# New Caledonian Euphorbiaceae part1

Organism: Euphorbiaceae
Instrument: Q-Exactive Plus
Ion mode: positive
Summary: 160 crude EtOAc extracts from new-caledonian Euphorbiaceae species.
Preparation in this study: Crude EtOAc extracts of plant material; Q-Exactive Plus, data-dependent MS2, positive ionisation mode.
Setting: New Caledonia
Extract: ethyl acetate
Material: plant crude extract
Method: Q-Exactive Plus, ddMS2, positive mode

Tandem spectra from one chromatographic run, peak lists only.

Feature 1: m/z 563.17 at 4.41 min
mass_to_charge = [91.0544, 105.0336, 114.0914, 131.0490, 167.0853, 195.0802, 196.0839, 223.0749, 224.0784, 239.0704, 241.0858, 281.0800, 282.0831, 291.0643, 299.1060, 325.1223, 327.1005, 333.0751, 369.1120, 393.1122, 411.1230, 412.1249];
int = [16, 15, 5, 25, 11, 100, 8, 90, 9, 7, 5, 89, 8, 5, 4, 4, 6, 5, 18, 5, 27, 4];

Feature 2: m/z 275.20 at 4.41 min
mass_to_charge = [55.0548, 67.0547, 69.0704, 71.0497, 79.0546, 81.0704, 83.0859, 91.0545, 93.0701, 95.0857, 105.0700, 106.0734, 107.0856, 109.0650, 109.1011, 111.0805, 119.0856, 121.1012, 131.0855, 133.1011, 135.0803, 137.0959, 143.0854, 145.1007, 147.1165, 157.1012, 159.1165, 161.1321, 171.1162, 173.1322, 175.1117, 183.1167, 199.1473, 201.1270, 257.1895, 275.2009];
int = [20, 20, 23, 20, 22, 32, 16, 48, 46, 59, 85, 19, 52, 19, 20, 23, 68, 45, 45, 91, 40, 33, 23, 50, 60, 38, 55, 19, 22, 100, 19, 15, 29, 20, 27, 73];

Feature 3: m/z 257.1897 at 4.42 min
mass_to_charge = [69.0704, 93.0701, 95.0858, 105.0700, 107.0857, 109.0649, 109.1012, 119.0855, 121.1011, 122.1045, 131.0852, 133.1011, 135.0802, 137.0958, 143.0853, 145.1009, 147.1164, 149.0958, 157.1010, 159.1164, 163.1113, 169.1008, 171.1165, 173.1322, 183.1165, 187.1113, 187.1474, 197.1322, 199.1478, 200.1516, 201.1270, 213.1635, 214.1703, 215.1789, 239.1788, 257.1895];
int = [5, 10, 11, 10, 15, 5, 11, 15, 100, 7, 7, 8, 17, 5, 14, 15, 4, 7, 20, 12, 5, 8, 12, 23, 11, 6, 6, 10, 42, 5, 9, 14, 5, 12, 13, 51];

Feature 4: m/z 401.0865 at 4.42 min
mass_to_charge = [310.0470, 312.0620, 323.0179, 325.0340, 338.0410, 339.0475, 340.0570, 341.0605, 343.0440, 353.0288, 357.0603, 358.0690, 367.0440, 368.0517, 369.0589, 371.0392, 372.0421, 385.0548, 386.0620, 387.0662, 401.0860];
int = [4, 3, 4, 9, 12, 3, 36, 3, 7, 16, 6, 5, 6, 20, 3, 89, 11, 87, 74, 7, 100];

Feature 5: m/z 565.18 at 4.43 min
mass_to_charge = [91.0545, 131.0489, 193.1011, 195.0802, 196.0834, 219.0286, 223.0752, 224.0781, 225.0540, 249.0543, 281.0802, 282.0836, 291.0644, 299.1052, 325.1215, 327.1016, 329.1162, 333.0750, 337.1197, 365.1173, 369.1109, 371.1257, 393.1111, 411.1219, 412.1266, 413.1355];
int = [10, 24, 7, 20, 7, 6, 14, 11, 4, 4, 100, 17, 8, 6, 4, 6, 7, 7, 3, 8, 27, 20, 3, 32, 11, 3];

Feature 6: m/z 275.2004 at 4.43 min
mass_to_charge = [69.0704, 71.0496, 79.0547, 81.0703, 85.0651, 91.0545, 93.0702, 95.0857, 105.0700, 107.0857, 109.0650, 109.1013, 111.0806, 119.0855, 121.1011, 131.0854, 133.1011, 135.0803, 135.1167, 137.0959, 143.0852, 145.1010, 147.1165, 157.1010, 159.1166, 171.1164, 173.1322, 174.1360, 175.1116, 177.1274, 183.1166, 199.1479, 201.1268, 235.1686, 257.1896, 275.2005];
int = [16, 21, 16, 21, 20, 17, 35, 50, 34, 47, 17, 23, 23, 45, 49, 39, 60, 36, 15, 28, 15, 36, 31, 40, 61, 21, 100, 27, 19, 15, 20, 29, 16, 14, 20, 37];

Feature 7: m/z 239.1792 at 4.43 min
mass_to_charge = [55.0548, 57.0705, 67.0548, 69.0703, 81.0703, 83.0861, 89.0601, 93.0700, 95.0857, 105.0699, 107.0855, 109.1013, 119.0855, 131.0850, 133.1012, 143.0853, 145.1011, 147.1161, 155.0850, 157.1010, 158.1534, 159.1165, 169.1008, 171.1160, 182.1088, 183.1165, 184.1223, 195.1157, 196.1249, 197.1321, 198.1358, 209.1315, 210.1396, 211.1478, 224.1556, 239.1788];
int = [5, 5, 5, 11, 10, 5, 6, 2, 13, 9, 6, 5, 23, 6, 16, 4, 9, 3, 10, 16, 3, 7, 30, 9, 3, 53, 9, 5, 10, 59, 7, 6, 13, 12, 16, 100];

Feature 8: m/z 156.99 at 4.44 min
mass_to_charge = [72.9376, 74.9380, 78.9974, 92.9484, 97.0079, 106.9921, 110.0713, 113.9637, 115.9641, 125.0025, 126.9552, 133.9744, 142.0776];
int = [4, 29, 6, 11, 17, 38, 4, 4, 100, 60, 4, 24, 6];

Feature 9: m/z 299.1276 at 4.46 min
mass_to_charge = [103.0545, 109.0649, 131.0491, 132.0524, 153.0545, 183.0799, 225.0907];
int = [4, 4, 100, 6, 10, 4, 17];

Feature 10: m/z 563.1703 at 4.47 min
mass_to_charge = [91.0546, 97.1019, 103.0545, 105.0337, 114.0912, 131.0491, 167.0856, 195.0804, 196.0832, 223.0754, 235.0750, 239.0693, 281.0805, 282.0842, 291.0632, 311.1060, 333.0717, 365.1150, 367.1330, 369.1116, 411.1216];
int = [18, 3, 4, 10, 4, 36, 6, 100, 5, 66, 4, 3, 98, 4, 5, 3, 3, 3, 5, 31, 26];

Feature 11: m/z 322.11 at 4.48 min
mass_to_charge = [85.0288, 85.0648, 95.0857, 131.0851, 175.0363, 176.0397, 217.0462, 279.7600, 322.1126];
int = [5, 4, 3, 3, 100, 11, 6, 3, 51];

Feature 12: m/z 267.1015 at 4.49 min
mass_to_charge = [95.0495, 121.0285, 131.0491, 132.0524, 139.0387, 183.0804, 210.0671, 225.0909];
int = [11, 10, 100, 7, 3, 11, 3, 24];

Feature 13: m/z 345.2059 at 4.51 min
mass_to_charge = [69.0340, 81.0703, 83.0495, 93.0702, 95.0859, 105.0701, 107.0857, 109.0650, 111.0442, 119.0856, 121.0648, 123.0805, 129.0543, 131.0856, 133.1010, 135.0803, 143.0853, 145.1011, 147.0803, 153.0909, 157.1008, 159.1164, 161.0959, 165.0909, 167.0700, 169.1011, 173.0959, 187.1115, 195.1013, 197.1324, 199.1479, 205.1225, 221.1333, 309.1854, 327.1951, 345.2048];
int = [21, 24, 36, 51, 49, 43, 49, 34, 37, 54, 100, 76, 35, 29, 31, 28, 48, 63, 32, 69, 45, 31, 73, 23, 21, 27, 28, 35, 25, 24, 39, 24, 25, 24, 50, 24];

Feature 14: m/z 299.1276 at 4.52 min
mass_to_charge = [103.0545, 109.0651, 131.0491, 132.0524, 153.0545, 183.0802, 225.0908];
int = [5, 3, 100, 6, 10, 3, 16];

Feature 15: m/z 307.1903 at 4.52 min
mass_to_charge = [55.0550, 57.0341, 67.0548, 69.0704, 79.0547, 81.0703, 83.0496, 83.0859, 91.0546, 93.0701, 95.0494, 95.0858, 105.0703, 107.0494, 107.0857, 109.0285, 109.0648, 109.1012, 111.0442, 117.0700, 119.0854, 121.0649, 121.1013, 131.0854, 133.1012, 135.0803, 145.1010, 147.0804, 159.0807, 159.1168, 161.0959, 163.1117, 173.0960, 177.1272, 205.1587, 261.1843];
int = [13, 21, 14, 4, 14, 18, 66, 5, 11, 16, 4, 12, 12, 14, 12, 6, 10, 4, 100, 5, 14, 5, 5, 12, 11, 13, 7, 12, 6, 5, 8, 5, 5, 8, 9, 5];

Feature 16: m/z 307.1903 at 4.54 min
mass_to_charge = [55.0549, 57.0342, 67.0548, 69.0703, 79.0547, 81.0703, 83.0496, 83.0862, 84.0528, 91.0546, 93.0702, 95.0859, 97.1015, 105.0701, 107.0494, 107.0858, 109.0285, 109.0650, 109.1011, 111.0443, 112.0473, 117.0700, 119.0856, 121.0650, 121.1013, 131.0491, 131.0858, 133.1011, 135.0804, 145.1009, 147.0804, 159.0806, 161.0962, 177.1278, 179.1068, 205.1588];
int = [20, 31, 23, 11, 22, 38, 81, 10, 8, 22, 28, 20, 9, 17, 27, 19, 23, 13, 10, 100, 10, 9, 21, 9, 8, 16, 12, 18, 27, 10, 15, 7, 18, 8, 7, 7];

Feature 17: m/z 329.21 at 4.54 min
mass_to_charge = [81.0703, 83.0496, 85.0653, 93.0702, 95.0859, 98.9846, 105.0702, 107.0861, 119.0857, 121.0651, 121.1016, 131.0856, 135.0803, 145.1012, 147.1171, 149.0964, 155.0858, 157.1009, 159.1176, 165.0903, 169.1015, 171.1172, 183.1177, 195.1179, 199.1486, 203.1073, 209.1329, 223.1491, 227.1438, 241.1597, 248.1024, 249.1641, 251.1802, 293.1892, 311.1998, 329.2121];
int = [100, 32, 31, 48, 43, 38, 31, 56, 72, 33, 36, 41, 70, 56, 27, 35, 32, 50, 30, 46, 31, 30, 32, 39, 35, 42, 34, 40, 34, 30, 33, 38, 37, 92, 87, 65];

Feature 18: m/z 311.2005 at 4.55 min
mass_to_charge = [67.0549, 81.0703, 85.0652, 93.0702, 95.0858, 105.0701, 107.0858, 119.0856, 131.0854, 143.0853, 145.1009, 155.0856, 157.1011, 159.1165, 169.1012, 171.1168, 181.1008, 183.1165, 195.1167, 197.1325, 203.1059, 207.1165, 209.1333, 221.1325, 223.1479, 229.1219, 235.1478, 237.1627, 249.1633, 250.1709, 251.1429, 251.1789, 265.1945, 275.1790, 293.1895, 311.2002];
int = [16, 47, 23, 28, 30, 30, 29, 34, 31, 30, 34, 20, 52, 21, 24, 25, 29, 28, 49, 17, 19, 23, 38, 23, 76, 16, 33, 17, 47, 32, 22, 37, 18, 21, 78, 100];

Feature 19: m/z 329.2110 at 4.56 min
mass_to_charge = [81.0704, 83.0496, 85.0652, 93.0702, 95.0858, 105.0701, 107.0858, 119.0856, 121.0649, 121.1013, 131.0857, 135.0805, 143.0854, 145.1011, 147.0804, 149.0959, 151.1117, 157.1011, 159.1168, 165.0910, 169.1012, 171.1167, 183.1169, 195.1169, 199.1483, 203.1067, 209.1325, 223.1478, 241.1583, 249.1639, 251.1782, 293.1898, 294.1930, 311.2004, 312.2035, 329.2094];
int = [100, 21, 21, 37, 31, 31, 52, 59, 27, 23, 26, 51, 27, 41, 20, 21, 33, 40, 30, 41, 23, 27, 21, 27, 23, 50, 26, 30, 23, 22, 25, 54, 32, 61, 33, 27];

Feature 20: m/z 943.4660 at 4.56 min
mass_to_charge = [85.0289, 97.0652, 145.0260, 287.1099, 313.1256, 777.4030, 778.4055, 803.4180, 821.4291, 822.4325];
int = [5, 5, 4, 7, 18, 35, 8, 9, 100, 29];

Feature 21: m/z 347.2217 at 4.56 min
mass_to_charge = [81.0703, 83.0495, 93.0702, 95.0857, 101.0601, 107.0856, 111.0443, 119.0856, 121.0649, 121.1012, 129.0547, 131.0855, 143.0855, 145.1015, 147.0802, 157.1009, 159.0802, 159.1166, 161.0962, 171.1167, 173.0959, 195.1165, 197.1328, 199.1480, 203.1068, 223.1481, 225.1644, 227.1430, 237.1636, 241.1582, 255.1739, 269.1897, 293.1894, 311.2008, 329.2092, 347.2218];
int = [67, 100, 40, 40, 47, 39, 37, 37, 30, 27, 42, 27, 26, 42, 59, 45, 34, 51, 48, 26, 46, 30, 29, 40, 60, 30, 28, 41, 30, 32, 27, 26, 35, 71, 54, 25];

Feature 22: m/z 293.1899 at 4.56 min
mass_to_charge = [81.0704, 85.0652, 93.0704, 95.0859, 105.0701, 107.0857, 119.0855, 131.0857, 143.0856, 145.1011, 155.0853, 157.1011, 169.1011, 181.1012, 183.1170, 193.1013, 195.1168, 207.1168, 209.1323, 219.1164, 221.1323, 223.1481, 233.1322, 234.1392, 235.1480, 237.1274, 246.1398, 247.1480, 249.1637, 250.1711, 251.1429, 251.1786, 260.1557, 265.1588, 275.1792, 293.1898];
int = [14, 30, 11, 8, 14, 11, 13, 10, 11, 11, 12, 19, 13, 12, 8, 9, 18, 13, 24, 9, 14, 42, 13, 6, 21, 10, 9, 10, 33, 29, 8, 17, 17, 8, 30, 100];

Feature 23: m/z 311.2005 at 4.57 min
mass_to_charge = [67.0548, 81.0704, 85.0652, 93.0702, 95.0859, 105.0702, 107.0858, 119.0857, 121.0649, 131.0856, 143.0855, 145.1011, 155.0853, 157.1011, 159.1169, 169.1012, 171.1166, 181.1011, 183.1168, 193.1011, 195.1167, 197.1324, 203.1068, 207.1168, 209.1326, 221.1321, 223.1480, 224.1515, 235.1477, 249.1636, 250.1697, 251.1428, 251.1782, 293.1897, 294.1932, 311.2003];
int = [23, 64, 32, 36, 38, 40, 40, 52, 21, 37, 36, 48, 30, 68, 28, 35, 31, 33, 34, 27, 67, 25, 29, 29, 48, 25, 98, 35, 40, 53, 47, 27, 47, 91, 42, 100];

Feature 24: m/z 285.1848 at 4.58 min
mass_to_charge = [81.0702, 93.0702, 95.0858, 105.0700, 107.0858, 119.0858, 121.0649, 123.0805, 131.0494, 131.0857, 133.1016, 137.0962, 143.0855, 145.1012, 147.0805, 155.0854, 157.1010, 159.1167, 161.0960, 171.1175, 173.0958, 175.1120, 183.1170, 193.1014, 195.1167, 197.1320, 207.1171, 211.1478, 223.1480, 225.1289, 225.1634, 239.1794, 249.1635, 267.1742, 268.1776, 285.1849];
int = [8, 9, 13, 8, 10, 10, 14, 41, 10, 8, 8, 11, 17, 18, 11, 6, 18, 11, 13, 6, 10, 11, 13, 6, 18, 7, 7, 6, 7, 6, 10, 12, 13, 43, 8, 100];

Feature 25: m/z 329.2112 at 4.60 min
mass_to_charge = [63.8989, 81.0704, 83.0497, 93.0700, 95.0856, 105.0701, 107.0858, 119.0855, 121.0648, 121.1010, 131.0856, 135.0806, 143.0851, 145.1013, 151.1116, 157.1010, 159.1166, 165.0908, 171.1164, 173.0962, 187.1115, 193.1220, 195.1161, 199.1478, 203.1063, 209.1323, 223.1477, 225.1636, 227.1425, 241.1586, 249.1638, 251.1788, 269.1894, 293.1897, 311.2005, 329.2121];
int = [54, 93, 31, 46, 22, 21, 51, 54, 25, 28, 27, 39, 24, 42, 28, 40, 27, 35, 25, 20, 21, 21, 34, 27, 42, 24, 29, 20, 35, 24, 24, 29, 24, 67, 100, 38];

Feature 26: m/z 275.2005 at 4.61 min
mass_to_charge = [55.0549, 67.0548, 69.0705, 79.0547, 81.0704, 83.0496, 83.0859, 91.0546, 93.0702, 95.0859, 97.0651, 105.0702, 107.0858, 109.1014, 117.0704, 119.0857, 121.1012, 131.0856, 133.1012, 134.1045, 135.1166, 143.0853, 145.1012, 147.1167, 149.0959, 157.1010, 159.1167, 161.1322, 163.1122, 169.1010, 173.1323, 183.1163, 219.1165, 257.1905, 260.1559, 275.2004];
int = [18, 19, 19, 16, 35, 7, 15, 40, 27, 29, 7, 81, 30, 14, 10, 58, 14, 22, 100, 7, 7, 6, 29, 64, 14, 7, 21, 16, 8, 9, 12, 8, 6, 13, 8, 70];

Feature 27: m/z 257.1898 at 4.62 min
mass_to_charge = [81.0703, 91.0544, 93.0702, 95.0492, 95.0860, 105.0702, 107.0858, 109.1013, 119.0856, 121.1012, 122.1048, 129.0700, 131.0852, 133.1009, 135.0802, 143.0852, 145.1008, 147.1167, 149.0960, 157.1009, 159.1166, 169.1007, 171.1166, 173.1323, 183.1169, 185.1319, 187.1121, 187.1481, 197.1321, 199.1480, 200.1516, 201.1270, 213.1637, 215.1789, 239.1790, 257.1897];
int = [7, 4, 12, 4, 8, 9, 10, 11, 12, 100, 7, 5, 11, 6, 17, 13, 17, 4, 5, 14, 13, 9, 8, 16, 10, 4, 4, 5, 8, 34, 5, 4, 12, 7, 12, 45];

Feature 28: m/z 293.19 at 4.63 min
mass_to_charge = [55.0549, 64.0670, 67.0548, 69.0704, 79.0547, 81.0704, 83.0858, 85.0652, 91.0546, 93.0701, 95.0495, 95.0858, 105.0702, 107.0857, 119.0855, 121.1010, 131.0860, 133.1012, 143.0849, 145.1010, 149.0960, 157.1011, 169.1009, 181.1009, 183.1170, 195.1160, 209.1331, 221.1327, 223.1483, 235.1476, 249.1630, 250.1709, 251.1787, 260.1557, 275.1759, 293.1887];
int = [16, 19, 17, 19, 17, 38, 14, 38, 14, 22, 17, 24, 21, 40, 19, 16, 13, 22, 13, 19, 14, 19, 15, 12, 14, 14, 24, 14, 51, 20, 33, 36, 16, 15, 24, 100];

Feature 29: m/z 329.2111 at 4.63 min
mass_to_charge = [81.0703, 85.0651, 93.0702, 95.0861, 105.0699, 107.0858, 119.0856, 121.1014, 131.0491, 131.0857, 133.1009, 135.0800, 143.0852, 145.1010, 147.1165, 149.0957, 151.1117, 155.0852, 157.1009, 159.1166, 161.0953, 165.0910, 169.1008, 171.1167, 187.1115, 195.1167, 199.1476, 203.1062, 209.1322, 223.1481, 251.1792, 293.1888, 294.1923, 311.2015, 312.2038, 329.2112];
int = [100, 22, 47, 38, 40, 69, 62, 44, 21, 26, 27, 35, 27, 42, 24, 23, 27, 22, 44, 29, 21, 42, 19, 29, 20, 29, 25, 39, 21, 32, 28, 58, 31, 44, 38, 35];

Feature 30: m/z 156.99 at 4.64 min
mass_to_charge = [53.9397, 74.9380, 78.9974, 92.9484, 97.0079, 106.9921, 110.0716, 113.9638, 115.9642, 125.0025, 126.9555, 133.9745];
int = [3, 30, 7, 10, 18, 40, 3, 4, 100, 60, 3, 24];

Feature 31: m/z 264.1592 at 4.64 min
mass_to_charge = [57.0705, 91.0545, 93.0340, 95.0494, 111.0442, 123.0441, 124.0475, 149.0231, 166.0497, 167.0532, 209.0969, 237.0906, 264.1590];
int = [15, 7, 3, 20, 11, 96, 5, 21, 100, 6, 3, 12, 16];

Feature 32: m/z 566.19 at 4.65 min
mass_to_charge = [103.0546, 131.0490, 132.0525, 227.0700, 245.0434, 255.0638, 287.0546, 288.0575, 301.0704, 315.0495, 316.0532, 329.0653, 333.0601, 334.0625, 357.0601, 358.0630, 375.0709, 376.0736];
int = [3, 36, 4, 3, 4, 4, 30, 6, 8, 100, 27, 8, 20, 5, 89, 27, 45, 16];

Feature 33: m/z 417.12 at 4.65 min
mass_to_charge = [105.0336, 224.1519, 369.0596, 383.0757, 387.0706, 388.0738, 401.0869, 402.0936];
int = [4, 3, 10, 3, 100, 13, 9, 15];

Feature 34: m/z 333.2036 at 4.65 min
mass_to_charge = [78.0878, 93.0705, 107.0857, 119.0854, 131.0488, 133.1009, 155.9350, 179.7798, 275.1107, 333.2024];
int = [5, 12, 12, 7, 10, 8, 6, 6, 9, 100];

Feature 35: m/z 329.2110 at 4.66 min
mass_to_charge = [79.0546, 81.0703, 85.0652, 93.0701, 95.0857, 105.0698, 107.0859, 119.0859, 121.1015, 131.0853, 133.1012, 135.0802, 143.0854, 145.1013, 149.0957, 151.1118, 157.1010, 159.1164, 161.0959, 165.0910, 169.1009, 171.1167, 195.1169, 197.1325, 199.1482, 203.1068, 203.1435, 209.1323, 223.1482, 235.1477, 249.1639, 251.1792, 269.1890, 293.1898, 311.2008, 329.2093];
int = [22, 100, 34, 40, 38, 31, 50, 66, 31, 27, 19, 36, 24, 54, 19, 28, 34, 29, 21, 31, 22, 33, 23, 23, 24, 33, 20, 27, 27, 22, 33, 26, 28, 72, 72, 39];

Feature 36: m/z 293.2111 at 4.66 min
mass_to_charge = [55.0549, 57.0341, 64.0524, 67.0548, 69.0705, 71.0497, 79.0546, 81.0703, 83.0858, 85.0652, 91.0546, 93.0702, 95.0858, 97.0650, 105.0700, 107.0858, 109.0649, 109.1015, 119.0858, 121.1010, 123.0802, 125.0961, 131.0856, 133.1011, 135.1168, 145.1008, 147.1167, 149.0962, 157.1009, 159.1165, 209.1322, 223.1479, 235.1469, 249.1633, 250.1712, 275.2038];
int = [28, 18, 24, 48, 37, 20, 37, 100, 29, 50, 37, 62, 65, 19, 55, 54, 37, 36, 47, 38, 27, 21, 34, 38, 23, 28, 36, 25, 22, 24, 24, 38, 21, 30, 30, 31];

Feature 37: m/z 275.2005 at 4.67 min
mass_to_charge = [55.0549, 57.0341, 67.0548, 69.0704, 79.0547, 81.0703, 83.0860, 91.0546, 93.0702, 95.0858, 105.0701, 107.0857, 109.0650, 109.1014, 117.0700, 119.0856, 121.1011, 123.0804, 131.0855, 133.1011, 135.0804, 135.1171, 145.1010, 147.1166, 149.0959, 157.1012, 159.1167, 161.1323, 163.1122, 171.1165, 173.1325, 183.1166, 185.1318, 239.1791, 257.1897, 275.2007];
int = [21, 13, 28, 23, 24, 44, 19, 53, 39, 36, 81, 30, 11, 18, 14, 96, 24, 9, 26, 99, 9, 14, 35, 86, 19, 11, 30, 22, 9, 9, 16, 9, 11, 8, 14, 100];

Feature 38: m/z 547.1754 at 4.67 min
mass_to_charge = [91.0545, 105.0338, 131.0491, 195.0802, 247.0748, 261.0907, 289.0853, 303.1166, 321.1260, 331.1103, 349.1219, 350.1256, 377.1167, 395.1273, 483.1593];
int = [11, 3, 6, 6, 7, 4, 5, 3, 4, 4, 100, 15, 12, 9, 7];

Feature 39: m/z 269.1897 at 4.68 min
mass_to_charge = [67.0547, 81.0703, 91.0546, 93.0701, 95.0859, 105.0701, 107.0859, 109.1013, 119.0854, 121.1011, 131.0856, 133.1010, 143.0853, 145.1010, 147.1166, 155.0853, 157.1008, 159.1166, 169.1006, 171.1163, 181.1006, 183.1166, 185.1321, 195.1166, 196.1198, 197.1323, 198.1356, 209.1320, 211.1477, 223.1477, 225.1637, 236.1550, 241.1951, 251.1791, 252.1829, 269.1896];
int = [6, 19, 5, 10, 9, 20, 14, 7, 7, 6, 8, 7, 9, 14, 6, 10, 26, 15, 7, 7, 7, 7, 12, 46, 7, 100, 12, 17, 6, 5, 8, 9, 7, 65, 9, 97];

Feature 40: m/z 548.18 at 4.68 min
mass_to_charge = [64.0699, 91.0545, 105.0336, 131.0492, 195.0801, 247.0752, 261.0904, 289.0849, 303.1154, 321.1267, 331.1112, 349.1218, 350.1252, 351.1310, 377.1171, 378.1199, 392.1034, 395.1263, 396.1323, 483.1578, 484.1636];
int = [6, 16, 5, 6, 6, 9, 6, 5, 4, 5, 4, 100, 57, 6, 11, 7, 3, 11, 7, 7, 6];
